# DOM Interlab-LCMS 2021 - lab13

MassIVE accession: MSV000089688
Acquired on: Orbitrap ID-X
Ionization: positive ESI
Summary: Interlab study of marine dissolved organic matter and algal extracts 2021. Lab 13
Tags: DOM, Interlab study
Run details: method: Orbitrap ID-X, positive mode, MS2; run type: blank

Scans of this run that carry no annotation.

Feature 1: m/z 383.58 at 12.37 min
peaks = [(81.97, 589), (117.21, 478), (130.98, 514), (155.82, 572), (173.54, 6152), (175.30, 630), (178.36, 653), (196.50, 576), (201.35, 530), (207.73, 652), (220.28, 548), (245.32, 541), (327.47, 640), (335.82, 720), (378.72, 565), (383.58, 10000), (383.66, 840), (383.71, 961), (383.82, 1195)]

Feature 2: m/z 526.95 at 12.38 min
peaks = [(72.34, 429), (80.75, 408), (89.15, 7168), (111.03, 415), (130.21, 504), (133.22, 7393), (134.22, 695), (151.58, 453), (159.67, 446), (166.46, 451), (173.54, 5327), (177.29, 1642), (229.89, 461), (239.39, 579), (283.46, 576), (297.25, 415), (327.53, 10000), (328.53, 2196), (377.21, 421), (435.09, 429), (509.91, 521), (526.95, 1251)]

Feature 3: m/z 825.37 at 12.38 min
peaks = [(95.18, 1096), (162.87, 824), (172.26, 833), (173.53, 963), (173.54, 5635), (173.55, 1726), (173.56, 1103), (191.19, 864), (194.69, 1083), (196.28, 815), (249.93, 859), (267.89, 1259), (313.58, 10000), (314.59, 2382), (325.60, 8423), (326.60, 1953), (380.06, 1072), (539.82, 1207), (551.84, 1099), (564.06, 5474), (565.07, 4868), (648.60, 997)]

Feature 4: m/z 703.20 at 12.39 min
peaks = [(82.93, 177), (84.54, 172), (87.13, 217), (89.15, 1982), (91.80, 185), (95.92, 176), (133.22, 2130), (147.97, 180), (173.54, 516), (173.55, 356), (177.29, 561), (227.43, 10000), (228.43, 1329), (354.42, 183), (397.76, 193), (452.44, 202), (503.81, 920), (524.06, 181), (548.57, 176), (686.16, 605), (687.16, 292), (703.20, 657)]

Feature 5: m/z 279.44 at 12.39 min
peaks = [(56.99, 74), (57.13, 398), (95.14, 127), (149.17, 4143), (173.22, 80), (173.55, 147), (184.07, 65), (201.25, 1122), (202.25, 93), (218.13, 61), (219.27, 3582), (220.28, 332), (238.74, 66), (279.37, 10000), (279.51, 111)]

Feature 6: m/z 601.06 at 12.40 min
peaks = [(87.13, 840), (89.15, 10000), (109.63, 482), (125.99, 556), (130.21, 642), (133.22, 7622), (156.02, 506), (173.54, 3796), (175.31, 530), (177.29, 2451), (220.98, 573), (221.36, 753), (252.98, 569), (371.60, 790), (415.67, 8276), (416.67, 1833), (557.68, 557), (560.07, 1039), (584.02, 933), (601.06, 4243)]

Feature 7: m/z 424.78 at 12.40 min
peaks = [(71.16, 549), (81.03, 308), (89.15, 5664), (124.19, 268), (124.42, 267), (130.22, 250), (133.22, 4587), (140.11, 214), (151.25, 511), (173.54, 945), (173.55, 376), (177.29, 672), (195.32, 2257), (235.11, 287), (239.39, 10000), (240.39, 665), (245.42, 261), (246.00, 264), (262.83, 274), (383.58, 1116), (384.59, 762), (407.74, 1334)]

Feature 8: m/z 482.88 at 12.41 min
peaks = [(87.13, 395), (89.15, 6777), (90.15, 391), (120.32, 267), (133.22, 5146), (134.22, 266), (169.71, 308), (173.53, 321), (173.54, 1129), (177.29, 1801), (195.32, 587), (239.39, 572), (242.82, 280), (283.46, 10000), (284.46, 1403), (316.64, 277), (353.33, 317), (410.74, 269), (465.84, 465), (466.84, 501), (482.88, 656), (482.94, 699)]

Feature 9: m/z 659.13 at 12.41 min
peaks = [(89.15, 1295), (130.22, 182), (133.22, 1501), (173.54, 401), (177.29, 447), (221.36, 110), (227.43, 10000), (228.43, 1257), (271.50, 124), (459.74, 601), (460.74, 120), (642.08, 770), (643.09, 209), (659.13, 911)]

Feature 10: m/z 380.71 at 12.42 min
peaks = [(65.71, 526), (71.16, 596), (79.01, 544), (80.15, 527), (89.15, 5898), (99.39, 667), (101.84, 546), (107.18, 750), (114.19, 508), (133.22, 2532), (149.09, 533), (151.25, 759), (173.54, 2362), (177.29, 1007), (195.32, 10000), (196.32, 878), (227.31, 530), (259.39, 905), (334.95, 508), (345.66, 545), (352.32, 524), (363.67, 1669)]

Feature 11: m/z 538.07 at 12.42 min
peaks = [(83.73, 141), (100.25, 139), (109.84, 136), (113.10, 146), (115.25, 137), (125.00, 134), (164.16, 131), (173.54, 342), (173.55, 688), (184.77, 168), (207.52, 134), (232.50, 132), (281.57, 2876), (282.56, 10000), (283.56, 2042), (299.60, 3396), (300.05, 150), (300.61, 834), (352.81, 137), (406.58, 146), (527.71, 168), (538.07, 2886)]

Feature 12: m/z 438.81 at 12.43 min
peaks = [(89.15, 5581), (90.15, 248), (100.61, 211), (109.21, 280), (114.55, 215), (133.22, 4353), (136.09, 201), (144.09, 251), (151.25, 568), (173.54, 530), (173.55, 320), (177.29, 662), (183.36, 201), (195.32, 569), (207.83, 204), (221.30, 617), (227.43, 254), (239.39, 10000), (240.39, 669), (258.82, 221), (289.28, 240), (421.77, 578)]

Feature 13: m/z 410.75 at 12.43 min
peaks = [(71.16, 421), (85.19, 507), (89.15, 6875), (128.26, 488), (130.22, 586), (133.22, 4321), (145.42, 437), (148.17, 432), (151.25, 818), (163.18, 439), (170.09, 437), (173.54, 3137), (173.55, 889), (177.29, 663), (195.32, 2448), (213.81, 416), (224.44, 453), (239.39, 10000), (240.39, 587), (293.58, 448), (352.93, 470), (393.71, 1157)]

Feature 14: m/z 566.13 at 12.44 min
peaks = [(73.98, 399), (77.09, 378), (146.85, 518), (156.10, 488), (172.28, 501), (173.54, 2849), (181.35, 421), (228.20, 438), (281.57, 2791), (282.56, 10000), (283.56, 1628), (293.39, 520), (299.60, 2708), (309.63, 2644), (310.62, 8496), (311.62, 1849), (327.66, 2869), (328.67, 881), (391.30, 529), (421.05, 498), (566.13, 5625)]

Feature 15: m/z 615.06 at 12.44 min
peaks = [(89.15, 1116), (133.22, 1113), (177.29, 341), (227.43, 10000), (228.43, 1536), (271.50, 105), (359.64, 119), (415.67, 537), (598.01, 839), (599.02, 341), (615.06, 833)]

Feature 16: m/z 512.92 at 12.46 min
peaks = [(71.16, 348), (85.19, 460), (87.13, 359), (89.15, 9385), (90.15, 526), (112.87, 274), (133.22, 7979), (134.22, 551), (173.53, 319), (173.54, 1377), (177.29, 2245), (221.36, 612), (239.39, 663), (257.92, 318), (283.46, 1427), (284.46, 341), (327.53, 10000), (328.53, 2202), (333.69, 299), (495.88, 1198), (496.88, 658), (512.92, 1765)]

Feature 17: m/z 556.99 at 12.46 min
peaks = [(79.05, 373), (89.15, 9878), (130.22, 1010), (133.22, 8970), (134.22, 544), (155.10, 385), (173.54, 3335), (173.55, 889), (177.29, 2646), (178.29, 553), (221.36, 683), (227.43, 824), (279.37, 862), (283.46, 623), (327.52, 1317), (371.60, 10000), (371.62, 699), (372.60, 1989), (460.03, 380), (539.95, 1342), (540.95, 717), (556.99, 2993)]

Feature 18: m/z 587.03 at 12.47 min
peaks = [(76.98, 300), (85.19, 1522), (87.13, 724), (89.15, 10000), (90.15, 602), (97.20, 419), (117.21, 369), (130.21, 764), (133.22, 7285), (134.22, 795), (173.54, 1428), (177.29, 2336), (221.36, 518), (243.47, 1184), (261.99, 315), (287.54, 691), (327.53, 415), (371.59, 867), (415.66, 1735), (569.99, 3801), (570.99, 2358), (587.03, 4514)]

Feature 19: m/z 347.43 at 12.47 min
peaks = [(62.09, 432), (68.11, 436), (69.88, 396), (71.93, 534), (74.35, 398), (81.16, 401), (81.73, 424), (86.11, 432), (89.15, 810), (91.07, 1028), (97.50, 431), (112.54, 412), (127.33, 429), (151.25, 679), (156.75, 452), (160.96, 422), (173.54, 1786), (291.92, 474), (304.24, 418), (328.68, 418), (339.17, 562), (347.43, 10000)]

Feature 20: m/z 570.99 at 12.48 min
peaks = [(89.15, 1215), (130.22, 134), (133.22, 1089), (177.29, 331), (227.43, 10000), (228.43, 1763), (371.60, 845), (372.60, 211), (553.94, 681), (554.95, 369), (570.99, 558), (571.03, 136)]

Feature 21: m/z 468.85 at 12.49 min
peaks = [(71.16, 556), (85.19, 530), (87.13, 332), (89.15, 6099), (90.15, 336), (123.48, 177), (130.22, 479), (133.22, 5464), (134.22, 335), (173.54, 1052), (177.29, 1742), (195.32, 517), (209.67, 178), (239.39, 1118), (283.46, 10000), (284.46, 1600), (333.94, 175), (363.77, 202), (451.81, 2072), (452.82, 745), (468.85, 748), (468.89, 230)]

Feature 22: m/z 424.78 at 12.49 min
peaks = [(71.16, 789), (81.03, 364), (85.19, 685), (89.15, 6284), (92.71, 181), (101.16, 241), (102.13, 174), (130.22, 213), (133.22, 5659), (134.22, 256), (142.45, 188), (151.25, 634), (173.54, 768), (177.29, 858), (195.32, 1689), (239.39, 10000), (240.39, 778), (407.74, 3645), (408.75, 577), (424.62, 351)]

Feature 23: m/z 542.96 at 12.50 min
peaks = [(71.16, 1855), (85.19, 1958), (89.15, 10000), (97.20, 455), (117.21, 555), (130.22, 778), (133.22, 7759), (173.55, 1979), (177.29, 2274), (221.36, 533), (243.47, 1220), (283.45, 660), (287.54, 747), (296.27, 237), (327.53, 1266), (371.60, 1655), (372.60, 549), (508.38, 318), (525.92, 6304), (526.45, 249), (526.92, 3674), (542.96, 2942)]

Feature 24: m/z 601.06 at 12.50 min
peaks = [(87.13, 972), (89.15, 10000), (90.15, 561), (130.22, 619), (131.20, 698), (133.22, 9824), (134.22, 456), (134.32, 525), (164.65, 489), (173.54, 1238), (173.55, 1404), (177.29, 3477), (221.36, 511), (227.43, 754), (371.60, 880), (415.67, 8511), (416.67, 2021), (500.61, 530), (560.07, 1412), (561.08, 1172), (585.03, 901), (601.06, 4314)]

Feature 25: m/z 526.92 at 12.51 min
peaks = [(89.15, 1201), (130.22, 139), (133.22, 1224), (177.29, 274), (227.43, 10000), (228.43, 1656), (327.53, 1166), (328.53, 237), (509.87, 737), (510.88, 389), (526.92, 398), (526.95, 149)]

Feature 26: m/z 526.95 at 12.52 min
peaks = [(89.15, 1506), (130.22, 126), (133.22, 1542), (134.22, 118), (173.54, 373), (177.29, 400), (227.43, 10000), (228.43, 1919), (283.46, 103), (327.53, 1564), (328.53, 393), (509.87, 708), (509.91, 105), (510.88, 344), (526.92, 304), (526.95, 242)]

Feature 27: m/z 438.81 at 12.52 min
peaks = [(87.13, 259), (89.15, 4548), (130.22, 231), (133.22, 3733), (134.22, 255), (151.25, 562), (173.54, 255), (173.55, 458), (177.29, 660), (182.92, 146), (195.32, 490), (221.30, 340), (227.43, 10000), (228.43, 1423), (239.39, 9790), (240.39, 568), (265.29, 120), (296.86, 182), (357.50, 168), (421.74, 329), (421.77, 540)]

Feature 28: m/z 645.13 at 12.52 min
peaks = [(87.13, 1477), (89.15, 9434), (101.96, 445), (116.04, 445), (130.22, 1000), (131.20, 518), (133.22, 10000), (134.55, 491), (135.95, 453), (145.92, 470), (173.54, 1069), (173.55, 2024), (177.29, 3308), (178.29, 510), (181.50, 497), (221.36, 497), (249.74, 463), (459.74, 7705), (460.74, 1771), (628.09, 839), (636.99, 543), (645.13, 5332)]

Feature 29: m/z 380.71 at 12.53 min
peaks = [(64.28, 288), (71.16, 1844), (83.55, 284), (85.19, 1644), (87.41, 297), (89.15, 6509), (96.03, 276), (107.18, 494), (121.85, 243), (130.22, 312), (133.22, 4509), (151.25, 888), (173.54, 894), (173.55, 307), (177.29, 730), (195.32, 10000), (196.32, 731), (335.61, 344), (349.68, 242), (363.67, 5557), (364.68, 1226), (380.80, 299)]

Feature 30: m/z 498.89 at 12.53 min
peaks = [(71.16, 1456), (73.14, 453), (85.19, 1783), (89.15, 10000), (90.15, 365), (117.21, 656), (130.21, 808), (133.22, 7134), (134.22, 454), (173.54, 1335), (177.29, 2622), (221.36, 442), (227.18, 242), (243.47, 1011), (283.46, 1191), (287.54, 544), (327.53, 2205), (393.71, 289), (437.78, 289), (481.85, 7437), (482.86, 2722), (498.89, 2430)]

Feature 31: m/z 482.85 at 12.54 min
peaks = [(89.15, 1591), (133.22, 1127), (173.54, 111), (177.29, 509), (227.43, 10000), (228.43, 1533), (239.39, 110), (283.46, 2288), (284.46, 245), (465.80, 596), (465.84, 154), (466.81, 210), (482.85, 204), (482.88, 192)]

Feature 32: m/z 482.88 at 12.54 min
peaks = [(89.15, 1738), (130.22, 206), (133.22, 1523), (173.54, 245), (177.29, 551), (195.32, 119), (227.43, 10000), (228.43, 2014), (239.39, 111), (283.46, 2810), (284.46, 310), (465.80, 550), (465.84, 156), (466.81, 188), (482.85, 128), (482.88, 124)]

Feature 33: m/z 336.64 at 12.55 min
peaks = [(62.14, 278), (71.16, 4822), (72.16, 337), (81.03, 284), (85.19, 2998), (87.13, 608), (89.15, 6572), (91.07, 509), (107.18, 445), (123.24, 318), (133.22, 2017), (136.90, 291), (151.25, 10000), (152.25, 304), (173.54, 1109), (176.58, 300), (210.39, 486), (298.16, 293), (305.80, 299), (307.97, 279), (319.60, 4189), (320.61, 356)]

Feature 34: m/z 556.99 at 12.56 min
peaks = [(87.13, 487), (89.15, 10000), (90.15, 514), (130.15, 267), (130.22, 433), (133.22, 9395), (134.22, 742), (173.53, 340), (173.54, 1470), (177.29, 2900), (221.36, 475), (239.39, 374), (279.37, 726), (283.46, 332), (327.53, 713), (341.65, 279), (371.60, 9751), (372.60, 2336), (510.31, 362), (539.95, 709), (540.96, 537), (556.99, 3345)]

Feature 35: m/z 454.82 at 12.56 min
peaks = [(71.16, 1995), (73.14, 423), (85.19, 2086), (87.13, 420), (89.15, 10000), (91.07, 133), (97.20, 425), (130.22, 825), (133.22, 6621), (173.54, 762), (177.29, 2180), (239.39, 1332), (243.47, 1114), (283.46, 3093), (284.46, 450), (287.54, 644), (345.58, 422), (393.71, 264), (437.78, 9282), (437.82, 300), (438.79, 2084), (454.82, 1103)]

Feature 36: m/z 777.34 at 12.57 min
peaks = [(87.13, 1210), (89.15, 7388), (130.22, 576), (131.20, 593), (133.22, 10000), (134.22, 881), (173.54, 2446), (175.27, 424), (177.29, 3638), (178.29, 449), (181.28, 369), (207.60, 418), (221.36, 561), (260.46, 374), (327.53, 423), (353.57, 386), (547.88, 538), (591.94, 8545), (592.95, 2957), (760.30, 413), (761.30, 431), (777.34, 8813)]

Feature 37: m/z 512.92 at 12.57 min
peaks = [(87.13, 288), (89.15, 8257), (90.15, 407), (92.01, 195), (128.95, 195), (130.22, 314), (133.22, 8174), (134.22, 391), (173.54, 486), (173.55, 313), (177.29, 2190), (178.29, 210), (195.32, 214), (213.80, 198), (239.39, 573), (283.46, 1073), (284.46, 232), (327.53, 10000), (328.53, 1875), (495.88, 976), (496.89, 654), (512.92, 1603)]

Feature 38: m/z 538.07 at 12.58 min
peaks = [(115.42, 120), (119.09, 118), (139.69, 111), (158.75, 125), (162.00, 109), (173.30, 566), (173.54, 768), (178.39, 121), (193.31, 129), (239.39, 244), (255.46, 135), (262.71, 119), (281.57, 2861), (282.56, 10000), (283.56, 1700), (299.60, 3250), (300.61, 817), (327.56, 1042), (498.57, 141), (519.08, 114), (521.87, 171), (538.07, 2979)]

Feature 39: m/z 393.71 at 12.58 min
peaks = [(68.95, 183), (71.16, 784), (85.19, 795), (87.13, 246), (89.15, 5464), (97.20, 241), (107.18, 296), (130.21, 340), (133.22, 3171), (151.25, 541), (173.54, 773), (177.29, 713), (195.32, 6108), (227.43, 10000), (239.39, 781), (246.15, 225), (278.07, 190), (322.57, 335), (349.64, 298), (377.66, 291), (377.70, 379), (393.71, 380)]

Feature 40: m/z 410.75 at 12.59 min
peaks = [(71.16, 1720), (73.14, 445), (85.19, 2117), (87.13, 324), (89.15, 9731), (130.22, 923), (133.22, 5967), (134.22, 439), (151.25, 618), (173.55, 842), (177.29, 1227), (195.32, 1226), (239.39, 4014), (240.39, 322), (243.47, 890), (287.54, 454), (313.02, 143), (327.40, 158), (393.71, 10000), (394.72, 2181), (410.76, 140), (410.88, 153)]

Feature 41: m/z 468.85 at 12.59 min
peaks = [(71.16, 266), (83.03, 168), (87.13, 252), (89.15, 6738), (130.22, 246), (133.22, 5552), (134.22, 294), (151.25, 167), (173.54, 603), (173.55, 195), (177.29, 2043), (195.32, 374), (221.36, 221), (239.39, 1151), (283.46, 10000), (284.46, 1042), (326.00, 162), (342.98, 150), (343.56, 168), (451.81, 1239), (452.81, 442), (468.85, 469)]

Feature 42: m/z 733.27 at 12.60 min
peaks = [(87.13, 1119), (89.15, 10000), (90.15, 463), (130.22, 1008), (131.20, 605), (133.22, 9189), (134.22, 608), (173.54, 225), (173.55, 316), (175.27, 477), (177.29, 2544), (221.36, 521), (283.46, 450), (309.50, 265), (327.53, 237), (353.57, 254), (503.81, 302), (547.88, 6489), (548.88, 2700), (676.92, 130), (716.24, 159), (733.28, 5259)]

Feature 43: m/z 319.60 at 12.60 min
peaks = [(69.14, 387), (71.16, 3452), (85.19, 2500), (89.15, 4243), (90.04, 214), (97.20, 378), (107.18, 375), (133.22, 1479), (151.21, 277), (151.25, 4104), (154.88, 198), (166.25, 1272), (173.54, 836), (199.17, 202), (201.25, 783), (219.27, 1146), (278.49, 2223), (279.37, 10000), (279.40, 367), (279.49, 411), (319.62, 301)]

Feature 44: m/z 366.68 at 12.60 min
peaks = [(71.16, 2216), (73.14, 317), (76.98, 118), (85.19, 1998), (89.15, 10000), (90.15, 299), (107.18, 544), (130.22, 1072), (133.22, 4915), (151.25, 679), (173.54, 707), (177.29, 1373), (195.32, 5640), (196.32, 444), (239.00, 110), (243.47, 704), (317.29, 122), (319.86, 123), (338.12, 119), (349.64, 8647), (350.65, 1847), (366.77, 193)]

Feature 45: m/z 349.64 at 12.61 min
peaks = [(70.90, 184), (71.16, 2195), (73.14, 352), (83.17, 556), (85.19, 1809), (85.88, 186), (89.15, 10000), (90.15, 347), (91.07, 330), (107.18, 420), (130.22, 460), (133.22, 4016), (151.25, 2090), (173.54, 424), (177.29, 800), (195.32, 2979), (196.32, 404), (227.43, 1656), (296.07, 174), (316.89, 177), (341.24, 178), (349.64, 1467)]

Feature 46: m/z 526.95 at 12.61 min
peaks = [(85.94, 233), (87.13, 491), (89.15, 7334), (122.42, 257), (130.22, 691), (133.22, 7378), (134.22, 541), (173.54, 1432), (177.29, 1589), (195.32, 277), (221.36, 631), (227.43, 1153), (233.26, 237), (239.39, 425), (283.46, 319), (327.53, 10000), (327.55, 338), (328.53, 2212), (390.27, 245), (487.55, 232), (509.91, 488), (526.95, 1448)]

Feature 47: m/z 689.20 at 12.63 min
peaks = [(87.13, 929), (89.15, 10000), (90.15, 314), (130.22, 842), (131.20, 430), (133.22, 9121), (134.22, 627), (173.55, 375), (175.27, 267), (177.29, 2881), (178.29, 237), (221.36, 548), (239.39, 229), (283.46, 376), (309.50, 164), (353.57, 201), (415.67, 275), (459.74, 336), (503.81, 6572), (504.81, 2056), (672.16, 219), (689.20, 4519)]

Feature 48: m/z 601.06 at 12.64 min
peaks = [(87.13, 428), (89.15, 10000), (90.15, 436), (131.20, 316), (133.22, 8965), (134.22, 514), (173.54, 796), (177.29, 2808), (221.36, 598), (227.43, 287), (265.43, 294), (283.46, 392), (327.53, 576), (371.60, 414), (372.60, 270), (415.67, 9761), (416.67, 2126), (560.07, 723), (561.08, 415), (584.02, 380), (601.06, 4214), (601.12, 295)]

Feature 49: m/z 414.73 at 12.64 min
peaks = [(64.86, 544), (71.16, 2190), (85.19, 1248), (89.15, 2976), (103.65, 560), (121.18, 3806), (133.22, 1886), (165.25, 2991), (167.16, 564), (173.54, 3115), (173.55, 1558), (177.29, 814), (209.74, 612), (245.91, 583), (247.00, 569), (271.42, 10000), (287.41, 569), (302.25, 612), (308.60, 1054), (371.68, 610), (397.69, 2450), (415.10, 600)]

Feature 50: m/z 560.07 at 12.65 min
peaks = [(79.38, 197), (89.15, 377), (93.27, 242), (100.36, 211), (173.54, 1768), (185.65, 217), (196.34, 254), (223.87, 210), (224.83, 228), (323.34, 233), (409.01, 244), (529.06, 227), (560.07, 10000)]

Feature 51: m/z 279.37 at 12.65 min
peaks = [(62.24, 959), (73.62, 930), (76.76, 980), (82.75, 1017), (86.29, 861), (87.59, 964), (97.51, 930), (102.75, 992), (151.41, 1018), (152.83, 993), (161.87, 982), (165.35, 1001), (173.54, 3992), (173.55, 5854), (177.88, 1036), (191.46, 1022), (202.25, 1223), (219.27, 5352), (220.28, 10000), (239.44, 1365)]

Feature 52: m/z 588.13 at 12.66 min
peaks = [(86.70, 363), (89.15, 914), (100.52, 410), (103.38, 369), (117.49, 386), (132.60, 366), (133.22, 377), (146.85, 486), (157.69, 406), (158.69, 393), (173.54, 1503), (173.55, 381), (181.47, 340), (182.62, 381), (238.45, 348), (245.27, 349), (283.54, 380), (291.71, 398), (344.75, 363), (375.13, 390), (412.75, 357), (588.13, 10000)]

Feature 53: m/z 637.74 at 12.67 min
peaks = [(77.76, 415), (78.94, 390), (127.71, 493), (153.83, 456), (173.54, 4026), (200.93, 433), (219.17, 474), (233.85, 446), (234.31, 461), (254.06, 423), (352.04, 427), (355.21, 491), (501.73, 448), (637.69, 342), (637.74, 10000)]

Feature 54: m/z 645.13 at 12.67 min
peaks = [(87.13, 809), (89.15, 9941), (90.15, 365), (130.22, 1019), (131.20, 285), (133.22, 10000), (134.22, 531), (173.55, 330), (177.29, 3052), (178.29, 269), (221.36, 529), (239.39, 249), (265.43, 260), (283.46, 465), (353.57, 230), (371.60, 363), (415.67, 573), (416.67, 117), (459.74, 8867), (460.74, 1932), (628.09, 258), (645.13, 5586)]

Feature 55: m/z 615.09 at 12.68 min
peaks = [(77.26, 1140), (89.15, 10000), (90.15, 1068), (97.14, 983), (133.22, 7549), (142.57, 938), (158.57, 903), (165.22, 1572), (173.54, 5225), (177.29, 2720), (219.63, 954), (306.75, 965), (321.72, 951), (329.72, 1030), (335.30, 912), (361.61, 1727), (415.67, 4915), (416.67, 4146), (517.31, 990), (599.05, 1621)]

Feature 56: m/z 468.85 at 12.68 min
peaks = [(71.16, 1008), (85.19, 716), (89.15, 10000), (90.15, 1779), (130.22, 695), (133.22, 7808), (134.22, 2363), (173.54, 4341), (177.29, 2146), (178.29, 994), (195.32, 807), (239.39, 1234), (246.87, 631), (283.46, 7451), (284.46, 9146), (285.46, 1171), (327.53, 630), (351.06, 512), (430.77, 535), (448.18, 537), (452.81, 1624), (453.79, 1035)]

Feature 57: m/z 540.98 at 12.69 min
peaks = [(81.03, 783), (81.85, 616), (86.57, 712), (89.15, 9463), (131.53, 634), (133.22, 8569), (134.38, 598), (135.32, 632), (173.54, 3918), (173.55, 3088), (177.29, 2708), (225.28, 627), (231.82, 696), (279.71, 752), (283.46, 1091), (293.02, 624), (299.36, 735), (327.53, 10000), (328.53, 2952), (334.14, 646), (523.94, 759), (540.98, 2177)]

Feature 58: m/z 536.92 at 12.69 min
peaks = [(71.03, 129), (73.08, 123), (80.54, 124), (89.15, 572), (97.83, 123), (133.22, 475), (136.85, 126), (163.91, 147), (173.54, 1073), (177.29, 152), (184.23, 120), (193.36, 119), (217.26, 122), (221.36, 188), (242.51, 142), (245.96, 152), (246.47, 119), (276.71, 135), (281.57, 3232), (282.56, 10000), (299.60, 4099), (520.04, 142)]

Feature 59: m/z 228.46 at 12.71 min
peaks = [(57.13, 547), (61.75, 300), (67.12, 319), (81.15, 406), (95.18, 653), (102.07, 572), (109.21, 337), (116.22, 391), (119.09, 1074), (120.09, 3020), (126.14, 503), (138.18, 296), (142.12, 807), (143.13, 1362), (146.10, 801), (164.13, 1031), (173.54, 611), (173.54, 1740), (173.55, 286), (187.17, 602), (228.46, 10000), (228.50, 530)]

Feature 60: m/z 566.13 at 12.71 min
peaks = [(73.51, 264), (81.03, 319), (104.62, 337), (108.15, 260), (110.48, 262), (173.54, 2008), (183.66, 273), (219.12, 304), (281.57, 3374), (282.56, 9717), (283.56, 2075), (297.93, 331), (299.60, 3730), (300.61, 604), (309.63, 2720), (310.62, 10000), (311.62, 2286), (327.66, 3237), (328.67, 796), (345.58, 305), (480.04, 286), (566.13, 6147)]
